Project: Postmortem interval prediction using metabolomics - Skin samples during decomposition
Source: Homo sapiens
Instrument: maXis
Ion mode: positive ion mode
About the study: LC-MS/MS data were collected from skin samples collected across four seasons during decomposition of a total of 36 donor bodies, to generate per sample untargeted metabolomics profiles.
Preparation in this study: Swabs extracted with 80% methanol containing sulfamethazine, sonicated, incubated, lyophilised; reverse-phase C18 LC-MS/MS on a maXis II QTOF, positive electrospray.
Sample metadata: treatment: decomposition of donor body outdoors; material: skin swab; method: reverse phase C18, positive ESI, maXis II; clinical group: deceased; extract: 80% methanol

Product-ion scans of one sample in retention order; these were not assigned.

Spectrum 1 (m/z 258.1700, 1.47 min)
246.7409: 14 / 245.1328: 14 / 243.1575: 5 / 243.1281: 14 / 242.2186: 4 / 242.1489: 15 / 241.1965: 10 / 241.1396: 100 / 241.0854: 9 / 239.2404: 11 / 239.1065: 8 / 228.1098: 10 / 225.1099: 7 / 223.1413: 16 / 217.1571: 10 / 217.1192: 8 / 214.1842: 5 / 203.0894: 10 / 201.1588: 12 / 201.1168: 10 / 197.1142: 13 / 195.1306: 7 / 185.0853: 16 / 183.0816: 8 / 182.1283: 13 / 182.0966: 15 / 181.1108: 36 / 171.0455: 11 / 137.0950: 6 / 135.1109: 15 / 127.1599: 6 / 127.0372: 9 / 111.0765: 15

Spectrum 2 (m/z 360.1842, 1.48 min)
358.3354: 7 / 343.1318: 16 / 327.2216: 12 / 325.2659: 12 / 324.3352: 13 / 323.3325: 13 / 323.0956: 12 / 277.2155: 12 / 269.1864: 10 / 255.7148: 6 / 253.2012: 8 / 245.1917: 19 / 229.1966: 16 / 223.1988: 20 / 219.2128: 14 / 215.0952: 10 / 209.1631: 10 / 175.0958: 15 / 166.0768: 12 / 164.0677: 15 / 163.0771: 100 / 145.0546: 29 / 143.1075: 16 / 137.0535: 16 / 119.0412: 21 / 115.0836: 17 / 106.0322: 12 / 105.0313: 37

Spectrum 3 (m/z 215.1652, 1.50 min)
215.1624: 13 / 199.1407: 24 / 198.1586: 11 / 198.1380: 9 / 197.1513: 100 / 197.0963: 21 / 196.1523: 13 / 186.0905: 10 / 173.1374: 10 / 172.1617: 3 / 171.1255: 10 / 170.1705: 16 / 169.1193: 10 / 151.1535: 12 / 128.0792: 10 / 101.0291: 8 / 95.0906: 11

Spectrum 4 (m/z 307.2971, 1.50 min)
305.2792: 100 / 305.1553: 37 / 293.1833: 51 / 291.2600: 27 / 291.2026: 27 / 289.2577: 39 / 289.2189: 47 / 272.2203: 32 / 269.1513: 33 / 251.2411: 30 / 250.0993: 46 / 247.1545: 30 / 246.1147: 47 / 237.1176: 30 / 233.1181: 31 / 228.2389: 31 / 221.1485: 39 / 209.1893: 92 / 209.0979: 33 / 207.1377: 33 / 195.1727: 48 / 181.1467: 30 / 173.1534: 29 / 171.1766: 47 / 167.1439: 39 / 165.1317: 41 / 158.1050: 41 / 153.1268: 36 / 150.1311: 34 / 143.1103: 28 / 123.1151: 43 / 111.0817: 25 / 101.0574: 47 / 100.1051: 83 / 100.0787: 48 / 95.0850: 33

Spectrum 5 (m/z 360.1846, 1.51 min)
358.2625: 11 / 343.2817: 7 / 342.2683: 13 / 325.3430: 10 / 325.1371: 16 / 318.1856: 13 / 311.1661: 11 / 283.1875: 9 / 261.2267: 9 / 218.0539: 16 / 201.1638: 14 / 194.1994: 13 / 191.1398: 16 / 164.0789: 77 / 163.0772: 100 / 163.0633: 70 / 162.0748: 9 / 140.9868: 9 / 137.0901: 12 / 130.1593: 15 / 117.1102: 17 / 105.0299: 16

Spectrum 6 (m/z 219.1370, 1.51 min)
219.1373: 100 / 205.1250: 8 / 203.1249: 1 / 203.0959: 2 / 202.1194: 3 / 201.1625: 2 / 201.1207: 3 / 201.1023: 6 / 193.0925: 4 / 192.1017: 3 / 191.1184: 1 / 191.0641: 1 / 183.1042: 5 / 179.0906: 4 / 178.1725: 1 / 178.0786: 4 / 177.0926: 11 / 175.1063: 3 / 175.0751: 2 / 165.0899: 3 / 165.0554: 6 / 165.0340: 5 / 164.0870: 5 / 163.1153: 1 / 163.0309: 4 / 161.0975: 4 / 161.0477: 4 / 156.1040: 2 / 147.0701: 2 / 145.0785: 2 / 139.1151: 3 / 135.0415: 2 / 123.0950: 2 / 99.0456: 2

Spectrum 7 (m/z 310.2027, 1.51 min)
308.2948: 15 / 308.2622: 5 / 308.1605: 5 / 295.9460: 6 / 295.1858: 17 / 294.1793: 27 / 294.1394: 7 / 293.2658: 6 / 293.1750: 100 / 293.1265: 18 / 292.1499: 13 / 291.2262: 6 / 275.2365: 5 / 267.2029: 5 / 266.1764: 10 / 265.1740: 31 / 265.0913: 5 / 249.2711: 7 / 239.1248: 6 / 238.1509: 9 / 237.1597: 9 / 237.1138: 21 / 235.0898: 6 / 229.2163: 5 / 206.2026: 6 / 201.0799: 5 / 198.1519: 7 / 195.1755: 6 / 192.1850: 5 / 191.1780: 6 / 179.0738: 5 / 175.1513: 6 / 159.0884: 5 / 117.0944: 6 / 105.0338: 7 / 85.0671: 5

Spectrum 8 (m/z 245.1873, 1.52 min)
245.1838: 100 / 229.1353: 11 / 228.1645: 17 / 227.2307: 24 / 211.1412: 13 / 201.1317: 11 / 195.1431: 17 / 193.9672: 6 / 189.1611: 17 / 189.1049: 17 / 153.0966: 13 / 126.0985: 15 / 125.1184: 6 / 113.0939: 18 / 99.0791: 9

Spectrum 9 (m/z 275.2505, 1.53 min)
273.2210: 54 / 259.2671: 30 / 256.2491: 32 / 248.2457: 16 / 247.1428: 48 / 241.1433: 18 / 240.2425: 23 / 239.1502: 37 / 232.2062: 42 / 232.1201: 23 / 221.2151: 38 / 221.1167: 100 / 220.9020: 10 / 218.0773: 29 / 204.7834: 27 / 201.0727: 26 / 199.0709: 14 / 194.1135: 22 / 193.1945: 67 / 183.0391: 30 / 171.1165: 56 / 167.1358: 30 / 165.0495: 24 / 161.0969: 34 / 161.0652: 10 / 160.1046: 22 / 151.1474: 23 / 149.1407: 15 / 138.0725: 29 / 133.1107: 26 / 115.1159: 36 / 107.0726: 24 / 107.0593: 24 / 99.0314: 16 / 89.0565: 21

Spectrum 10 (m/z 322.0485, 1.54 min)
322.0448: 100 / 320.2899: 6 / 320.2602: 10 / 308.0274: 23 / 307.2268: 7 / 304.2944: 11 / 303.2880: 12 / 303.2467: 9 / 303.1760: 8 / 300.1841: 6 / 290.0275: 13 / 289.9995: 5 / 278.0222: 22 / 277.9797: 8 / 260.0055: 18 / 248.0050: 17 / 245.9843: 9 / 230.0019: 9 / 228.9924: 5 / 227.9750: 5 / 225.2186: 6 / 224.2012: 6 / 223.2009: 9 / 209.1453: 13 / 209.1196: 5 / 205.1684: 5 / 183.1783: 6 / 165.0913: 7 / 156.1495: 10 / 155.1243: 6 / 137.0414: 6 / 116.1106: 6 / 116.0992: 5 / 107.0659: 8 / 100.1120: 13 / 95.0900: 8

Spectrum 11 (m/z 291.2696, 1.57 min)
289.2383: 45 / 277.1745: 29 / 276.2437: 54 / 275.2587: 99 / 274.1882: 39 / 274.1595: 27 / 249.1784: 34 / 237.1088: 88 / 235.2383: 28 / 235.2012: 27 / 235.1031: 28 / 233.1543: 60 / 231.1346: 34 / 229.2048: 32 / 221.1965: 44 / 221.1169: 100 / 219.0999: 61 / 214.1233: 30 / 205.1429: 26 / 200.0974: 37 / 181.0403: 30 / 180.1109: 40 / 179.1849: 34 / 179.1037: 57 / 177.0918: 69 / 165.0951: 32 / 165.0534: 33 / 163.1128: 38 / 159.1212: 34 / 149.1360: 27 / 141.0592: 32 / 123.0798: 32 / 121.1042: 31 / 108.0774: 33 / 107.0870: 30 / 107.0723: 38

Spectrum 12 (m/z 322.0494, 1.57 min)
322.0457: 100 / 320.3091: 13 / 320.1807: 9 / 310.0400: 7 / 308.0335: 63 / 304.3006: 8 / 303.2834: 9 / 295.1511: 10 / 292.0367: 7 / 290.0105: 26 / 289.2476: 6 / 281.2855: 7 / 278.2155: 7 / 278.0181: 15 / 260.2080: 6 / 259.9957: 18 / 245.9907: 13 / 245.9687: 8 / 245.1977: 9 / 244.0595: 8 / 237.2339: 8 / 230.0021: 7 / 229.9821: 6 / 227.9921: 11 / 223.2032: 13 / 219.2031: 8 / 215.0422: 8 / 209.1535: 29 / 209.1316: 10 / 205.1612: 7 / 198.1970: 6 / 178.0472: 6 / 167.1455: 13 / 136.0677: 8 / 109.0990: 9 / 95.0694: 10

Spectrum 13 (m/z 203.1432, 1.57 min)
203.1415: 100 / 189.1160: 11 / 188.1037: 20 / 187.0894: 16 / 185.1342: 24 / 185.1074: 8 / 170.1103: 34 / 167.1457: 18 / 161.1026: 17 / 161.0825: 12 / 153.0657: 15 / 151.1535: 15 / 151.0958: 14

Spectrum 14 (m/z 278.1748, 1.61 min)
278.1709: 100 / 276.1610: 8 / 262.1725: 5 / 261.2477: 8 / 261.2161: 8 / 261.1816: 18 / 261.1507: 5 / 223.0984: 7 / 222.1428: 5 / 222.1235: 10 / 222.0883: 6 / 221.1632: 5 / 221.1123: 25 / 220.1321: 8 / 219.2098: 8 / 219.1477: 11 / 219.1233: 10 / 207.0855: 4 / 206.1939: 4 / 203.1114: 12 / 203.0919: 7 / 188.0860: 6 / 184.1687: 4 / 177.0679: 4 / 175.0978: 11 / 167.0211: 5 / 166.0571: 5 / 165.1046: 4 / 165.0886: 5 / 165.0612: 6 / 151.1505: 5 / 149.0267: 9 / 121.0973: 6 / 107.0894: 10 / 100.0731: 5 / 97.0613: 4

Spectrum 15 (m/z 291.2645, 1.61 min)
275.2592: 100 / 275.1979: 21 / 274.1748: 11 / 272.1612: 16 / 247.1413: 15 / 246.1697: 13 / 237.1432: 16 / 237.1100: 33 / 237.0926: 26 / 234.1937: 12 / 234.1511: 17 / 233.1538: 13 / 223.1921: 16 / 221.1800: 15 / 221.1253: 36 / 219.0998: 30 / 214.1500: 17 / 209.1184: 32 / 205.1448: 19 / 204.1297: 11 / 203.0996: 14 / 199.0364: 17 / 180.1113: 15 / 179.1241: 16 / 177.0917: 49 / 167.1432: 19 / 167.1171: 11 / 165.1337: 16 / 161.1002: 12 / 160.1169: 13 / 151.0977: 12 / 135.1175: 18 / 125.0832: 16 / 123.1119: 11 / 119.0793: 14 / 107.0738: 23

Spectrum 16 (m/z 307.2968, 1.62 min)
307.2948: 100 / 305.2849: 18 / 305.2122: 8 / 293.1842: 8 / 293.1595: 5 / 291.1574: 9 / 290.1547: 6 / 290.1180: 9 / 289.1872: 4 / 267.2036: 6 / 265.1824: 10 / 251.1390: 15 / 237.2295: 9 / 235.1999: 11 / 235.0803: 8 / 234.1885: 9 / 227.1745: 11 / 224.1493: 7 / 219.2031: 9 / 209.1852: 6 / 187.1377: 6 / 187.0991: 9 / 181.0526: 9 / 171.1388: 12 / 156.1081: 6 / 149.1292: 7 / 137.0954: 9 / 127.0779: 17 / 107.0772: 9 / 105.0746: 6 / 97.1031: 6

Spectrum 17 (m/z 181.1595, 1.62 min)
181.1582: 100 / 165.1147: 15 / 163.1570: 18 / 163.1361: 39 / 163.0768: 15 / 125.0948: 16 / 121.1059: 30 / 93.0716: 18

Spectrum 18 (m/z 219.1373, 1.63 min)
219.1351: 100 / 210.0164: 3 / 205.1186: 2 / 203.1060: 6 / 203.0593: 3 / 201.2244: 1 / 201.1657: 4 / 201.1462: 2 / 201.1104: 8 / 191.1118: 7 / 184.1755: 3 / 183.1044: 5 / 183.0598: 2 / 179.1040: 2 / 177.0897: 12 / 176.9478: 2 / 165.0448: 7 / 164.0764: 7 / 161.0950: 6 / 159.0841: 2 / 151.1148: 4 / 149.1045: 4 / 137.0476: 4 / 99.0395: 3 / 95.0907: 3

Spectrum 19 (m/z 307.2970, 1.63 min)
307.2976: 100 / 305.2840: 6 / 305.1588: 13 / 293.1814: 5 / 291.2590: 4 / 290.1267: 5 / 289.2610: 8 / 289.2302: 7 / 289.1899: 5 / 276.0308: 10 / 274.1469: 4 / 266.2877: 5 / 265.1576: 5 / 257.0917: 7 / 253.0804: 4 / 250.1156: 5 / 237.2215: 6 / 235.0904: 7 / 232.2178: 8 / 228.2142: 5 / 220.1424: 8 / 205.1333: 5 / 193.0789: 6 / 191.1110: 7 / 181.1603: 9 / 181.1343: 6 / 167.0317: 6 / 159.1125: 5 / 139.1195: 6 / 133.0830: 10 / 132.0986: 5 / 127.1078: 7 / 109.1055: 7 / 109.0806: 6 / 100.0996: 6 / 100.0793: 7

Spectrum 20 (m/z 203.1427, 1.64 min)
203.1434: 100 / 185.1505: 12 / 185.1173: 33 / 170.0904: 5 / 167.1366: 12 / 163.0802: 14 / 161.1027: 13 / 161.0778: 9 / 147.1056: 13

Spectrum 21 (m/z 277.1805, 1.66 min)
262.1981: 31 / 261.2339: 58 / 261.1917: 100 / 260.1602: 34 / 260.1367: 28 / 259.2103: 25 / 259.1567: 32 / 259.0980: 36 / 258.1734: 25 / 243.1381: 27 / 222.1152: 68 / 221.1247: 60 / 221.1109: 73 / 221.0879: 32 / 220.1495: 32 / 220.1116: 34 / 219.2080: 53 / 219.1404: 61 / 208.1319: 25 / 205.1190: 27 / 203.0953: 34 / 201.1559: 29 / 201.1326: 51 / 180.1046: 31 / 175.0739: 26 / 169.1605: 34 / 165.0311: 40 / 163.0543: 59 / 161.0983: 42 / 161.0819: 28 / 149.0155: 84 / 141.0909: 37 / 125.0702: 30 / 117.0526: 27 / 107.0651: 27 / 89.0562: 28

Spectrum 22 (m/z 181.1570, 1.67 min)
165.0919: 46 / 163.1273: 81 / 163.0975: 100 / 154.0737: 63 / 145.0931: 53 / 121.0979: 80 / 97.0672: 14

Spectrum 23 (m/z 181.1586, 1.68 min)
181.1570: 100 / 163.1347: 23 / 124.0383: 3 / 123.1154: 11 / 121.1011: 8 / 107.0708: 9 / 97.0610: 7

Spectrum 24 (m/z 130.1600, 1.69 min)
130.1598: 100 / 88.1666: 6 / 88.0364: 15

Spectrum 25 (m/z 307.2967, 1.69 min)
305.2761: 100 / 305.1637: 29 / 293.1705: 41 / 291.2374: 33 / 290.1685: 28 / 289.2794: 57 / 289.2383: 24 / 289.0982: 28 / 277.2804: 38 / 265.1700: 21 / 263.2777: 27 / 251.2279: 18 / 237.1018: 34 / 236.1991: 29 / 227.1768: 40 / 217.1587: 49 / 209.1532: 31 / 207.1049: 22 / 205.1182: 29 / 196.2053: 34 / 195.1780: 37 / 183.1679: 37 / 167.1513: 40 / 161.0634: 37 / 127.1504: 29 / 121.0191: 42 / 103.0635: 38 / 100.0732: 35 / 97.0681: 41 / 95.0890: 37 / 94.9508: 30

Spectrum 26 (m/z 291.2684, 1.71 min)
291.2689: 100 / 289.1831: 8 / 285.9333: 7 / 276.2335: 9 / 275.2444: 27 / 275.2247: 36 / 275.1705: 12 / 274.1767: 10 / 274.1625: 10 / 251.1043: 8 / 237.1118: 28 / 235.1878: 18 / 234.1276: 10 / 233.1365: 8 / 231.1206: 16 / 221.1175: 17 / 217.1044: 18 / 209.1039: 10 / 207.2053: 8 / 191.0916: 8 / 178.0898: 7 / 178.0598: 12 / 177.0973: 19 / 177.0657: 6 / 171.0947: 9 / 171.0707: 11 / 169.1370: 14 / 169.1220: 12 / 153.1192: 13 / 153.0947: 8 / 141.1172: 8 / 113.1021: 10 / 105.0701: 10 / 97.0968: 10 / 91.0500: 8 / 89.0620: 13

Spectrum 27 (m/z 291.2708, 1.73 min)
291.2683: 100 / 277.1846: 32 / 276.2241: 25 / 275.2534: 96 / 274.1410: 33 / 273.2696: 30 / 265.1641: 34 / 256.1308: 23 / 247.1642: 45 / 237.1153: 75 / 235.1678: 27 / 234.1235: 31 / 233.1559: 61 / 231.1717: 32 / 221.0979: 37 / 221.0699: 33 / 219.1045: 50 / 218.1647: 37 / 216.1146: 33 / 209.1204: 43 / 209.0799: 31 / 205.1250: 29 / 198.1635: 32 / 195.1642: 29 / 193.1874: 31 / 191.0950: 41 / 189.0969: 41 / 187.0751: 23 / 179.0992: 49 / 177.0914: 69 / 165.1310: 31 / 161.0771: 37 / 149.1016: 49 / 149.0680: 24 / 121.0609: 33 / 107.0736: 59

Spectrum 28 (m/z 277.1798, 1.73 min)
277.1768: 68 / 275.2165: 29 / 275.1605: 30 / 268.9758: 50 / 261.2299: 27 / 261.1878: 100 / 261.1324: 30 / 260.0792: 49 / 259.1931: 36 / 243.1181: 37 / 231.1712: 49 / 228.0996: 52 / 222.1186: 75 / 221.1360: 31 / 221.1078: 85 / 219.1474: 29 / 218.0947: 35 / 217.1624: 36 / 205.0840: 42 / 203.1148: 82 / 202.0784: 32 / 185.1251: 31 / 180.1047: 48 / 174.0628: 31 / 167.0255: 34 / 166.1620: 44 / 165.1142: 40 / 165.0661: 41 / 163.1087: 33 / 149.0229: 45 / 141.0902: 39 / 139.0778: 35 / 138.0715: 38 / 135.1111: 27 / 116.1130: 49 / 107.0729: 64

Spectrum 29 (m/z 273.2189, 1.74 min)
257.1766: 22 / 257.1471: 33 / 256.2807: 38 / 256.1645: 51 / 255.2716: 100 / 255.1946: 75 / 254.2597: 22 / 239.1924: 32 / 238.1529: 25 / 237.2220: 45 / 237.1716: 31 / 237.1385: 29 / 232.1446: 42 / 231.1329: 40 / 219.0569: 54 / 213.2218: 31 / 213.1846: 33 / 213.1494: 25 / 201.1129: 21 / 201.0886: 27 / 199.1614: 37 / 188.0754: 38 / 179.0948: 24 / 159.0746: 34 / 158.1156: 7 / 157.1068: 36 / 125.1272: 32 / 115.0435: 24 / 96.0939: 37

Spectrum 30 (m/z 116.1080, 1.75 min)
116.5933: 3 / 116.1050: 100 / 116.0598: 7 / 116.0192: 4

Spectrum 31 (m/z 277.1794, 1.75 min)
275.2488: 22 / 275.2196: 27 / 261.2197: 59 / 261.1859: 69 / 261.1342: 37 / 261.0699: 36 / 260.1725: 43 / 258.1446: 22 / 245.1039: 23 / 244.1344: 27 / 235.2103: 23 / 222.1171: 100 / 221.1099: 60 / 220.1303: 36 / 220.1047: 25 / 219.1438: 60 / 219.0825: 36 / 205.1541: 29 / 205.0745: 32 / 204.1124: 34 / 203.1054: 39 / 203.0821: 29 / 188.0855: 29 / 179.0801: 27 / 175.1072: 23 / 165.1222: 39 / 163.0780: 46 / 162.0922: 35 / 162.0543: 21 / 153.1312: 30 / 150.8724: 37 / 149.0107: 27 / 135.0897: 25 / 130.0238: 28 / 117.0745: 35 / 91.0519: 30

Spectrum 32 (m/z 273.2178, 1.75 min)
273.2176: 100 / 259.2576: 5 / 256.2796: 7 / 256.2301: 13 / 255.2634: 47 / 255.1101: 12 / 246.1585: 10 / 241.1912: 15 / 240.0508: 12 / 239.1738: 11 / 239.0877: 13 / 237.2148: 18 / 232.1718: 8 / 231.1301: 17 / 214.2225: 15 / 183.0836: 10 / 171.1056: 15 / 145.1030: 14 / 137.1326: 15

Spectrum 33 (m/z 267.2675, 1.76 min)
265.2420: 54 / 251.1540: 65 / 250.1189: 32 / 249.1919: 74 / 249.0795: 32 / 245.9449: 84 / 235.0932: 57 / 233.2169: 61 / 233.1125: 65 / 221.1712: 57 / 211.1300: 81 / 211.1037: 86 / 209.1991: 70 / 209.1573: 61 / 203.2163: 72 / 193.1168: 78 / 177.1348: 100 / 170.1679: 66 / 166.0710: 65 / 151.0414: 81 / 149.0570: 88 / 143.0918: 72 / 124.1257: 68 / 123.1202: 82 / 115.1149: 96 / 99.0773: 22

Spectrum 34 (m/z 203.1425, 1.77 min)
203.1435: 100 / 185.1223: 17 / 185.1003: 5 / 177.1304: 2 / 175.1114: 7 / 174.1069: 7 / 173.1055: 6 / 170.1126: 6 / 149.0594: 9

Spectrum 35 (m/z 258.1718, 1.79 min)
256.1868: 7 / 242.1510: 16 / 241.2213: 18 / 241.1480: 100 / 241.0844: 9 / 239.1412: 15 / 228.1213: 8 / 224.1376: 11 / 223.1873: 6 / 223.1302: 14 / 223.1021: 6 / 217.1454: 11 / 217.1053: 6 / 205.1503: 11 / 203.1102: 8 / 203.0815: 10 / 199.1415: 6 / 195.0811: 9 / 188.0824: 16 / 185.0763: 23 / 184.1282: 5 / 182.1681: 6 / 181.1212: 33 / 181.0823: 9 / 179.1487: 8 / 175.1155: 6 / 171.1123: 7 / 163.1190: 6 / 147.1119: 8 / 147.0707: 9 / 135.1103: 8 / 129.0551: 8 / 123.9414: 11 / 121.0936: 9 / 114.0743: 7 / 105.0384: 9

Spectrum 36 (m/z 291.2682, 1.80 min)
291.2701: 100 / 277.2004: 10 / 277.1825: 10 / 276.1627: 10 / 275.2565: 30 / 275.2069: 15 / 275.1653: 10 / 274.1649: 11 / 273.0713: 11 / 272.1281: 13 / 257.1920: 10 / 255.1226: 10 / 249.2257: 12 / 237.1129: 62 / 235.1173: 10 / 235.0952: 14 / 234.1589: 11 / 234.1353: 11 / 233.1380: 22 / 221.1239: 35 / 209.1513: 11 / 206.1312: 9 / 195.0948: 15 / 180.0095: 10 / 177.0621: 12 / 176.0632: 9 / 173.0634: 10 / 171.1547: 14 / 167.1471: 12 / 161.0953: 25 / 136.0614: 12 / 115.9611: 10 / 107.0840: 10 / 107.0714: 13 / 97.0968: 15 / 97.0668: 13

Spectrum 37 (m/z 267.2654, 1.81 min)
267.2657: 100 / 251.2370: 38 / 249.2532: 32 / 240.1621: 16 / 237.2974: 4 / 233.1586: 13 / 232.2186: 13 / 225.2135: 19 / 212.0073: 8 / 207.0934: 12 / 192.1160: 16 / 184.0796: 20 / 183.1380: 20 / 169.1601: 62 / 169.1336: 14 / 155.1417: 13 / 154.0960: 15 / 153.0931: 16 / 128.1191: 10 / 127.1130: 21

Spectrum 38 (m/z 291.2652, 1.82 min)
275.2473: 100 / 275.2159: 63 / 273.1718: 36 / 272.1642: 29 / 245.1316: 28 / 243.1693: 25 / 239.1099: 30 / 237.0964: 41 / 236.1700: 31 / 236.0988: 27 / 233.1649: 38 / 232.1395: 35 / 231.1491: 28 / 229.1513: 57 / 221.1153: 80 / 219.1050: 52 / 217.1610: 32 / 215.1731: 28 / 209.1068: 30 / 209.0836: 31 / 197.1836: 32 / 192.1762: 24 / 191.1133: 35 / 181.1145: 35 / 178.0869: 34 / 177.0872: 55 / 177.0614: 43 / 161.0636: 26 / 131.0887: 25 / 125.0467: 42 / 124.0864: 37 / 123.1072: 36 / 115.0300: 27 / 109.1046: 36 / 109.0594: 25 / 85.0991: 32

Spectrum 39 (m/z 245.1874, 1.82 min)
245.1896: 100 / 227.2195: 26 / 227.1710: 15 / 211.1367: 23 / 193.1906: 25 / 191.1774: 7 / 189.1040: 14 / 177.1119: 15 / 174.0627: 29 / 167.1498: 34 / 158.1012: 20 / 141.0872: 24 / 109.0604: 19 / 100.0802: 15 / 95.0867: 11 / 93.0687: 7

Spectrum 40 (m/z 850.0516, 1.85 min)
850.0605: 77 / 809.8011: 14 / 809.0063: 67 / 808.9435: 13 / 808.0214: 100 / 807.8160: 22 / 695.9701: 10 / 675.9813: 19 / 675.9321: 14 / 635.9077: 20 / 595.4736: 16 / 583.9690: 19 / 563.9622: 14 / 543.9605: 28 / 540.4357: 16 / 500.0910: 28 / 472.9532: 11 / 471.9697: 20 / 450.9232: 18 / 442.9720: 12 / 433.3051: 12 / 429.9313: 23 / 412.9218: 15 / 411.9410: 10 / 383.1432: 14 / 355.9624: 15 / 336.9176: 16 / 329.9646: 11 / 319.9212: 39 / 318.9160: 20 / 300.9315: 9 / 283.0456: 20 / 254.9641: 16 / 232.9079: 19 / 227.9145: 17 / 161.1641: 13
